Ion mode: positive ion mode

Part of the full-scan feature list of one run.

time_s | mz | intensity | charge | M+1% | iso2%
433 | 300.289 | 3.9e3 | - | - | -
433 | 506.297 | 3.1e3 | - | - | -
433 | 485.302 | 2.1e4 | 2 | 50 | -
433 | 445.269 | 1.8e4 | 1 | 21 | 9
433 | 522.248 | 1.5e4 | 1 | 32 | 47
433 | 337.273 | 1.4e4 | 1 | 22 | -
433 | 448.317 | 9.9e3 | - | - | -
433 | 484.249 | 9.1e3 | - | - | -
433 | 392.291 | 6.3e3 | - | - | -
433 | 534.301 | 6.0e3 | 1 | 41 | -
433 | 261.646 | 5.9e3 | - | - | -
433 | 810.596 | 5.5e3 | 1 | 47 | -
433 | 488.536 | 5.5e3 | - | - | -
433 | 782.565 | 5.3e3 | 1 | 44 | -
433 | 265.166 | 4.6e3 | 2 | 52 | -
433 | 760.580 | 4.1e3 | - | - | -
434 | 312.324 | 1.1e4 | 1 | 22 | -
434 | 456.404 | 8.1e3 | 1 | 32 | -
434 | 245.227 | 5.1e3 | - | - | -
434 | 429.779 | 4.7e3 | 2 | 54 | -
434 | 604.203 | 3.7e3 | 1 | 40 | -
434 | 477.317 | 3.6e3 | 2 | 81 | -
434 | 244.657 | 3.3e3 | - | - | -
434 | 283.137 | 5.9e3 | - | - | -
434 | 439.234 | 3.5e3 | - | - | -
434 | 733.398 | 3.4e3 | 1 | 44 | -
435 | 482.419 | 1.8e4 | 1 | 26 | -
435 | 379.284 | 1.3e4 | 1 | 20 | -
435 | 605.545 | 6.3e3 | - | - | -
435 | 401.267 | 1.0e4 | - | - | -
435 | 261.130 | 4.9e3 | - | - | -
435 | 752.508 | 3.2e3 | 1 | 54 | -
435 | 274.673 | 7.8e3 | - | - | -
435 | 209.118 | 4.7e3 | 2 | 29 | -
436 | 485.112 | 2.0e4 | 1 | 40 | 25
436 | 445.118 | 4.7e3 | 1 | 44 | -
436 | 354.294 | 6.2e3 | - | - | -
436 | 283.134 | 5.1e3 | - | - | -
436 | 123.040 | 4.2e3 | - | - | -
436 | 496.340 | 4.0e3 | - | - | -
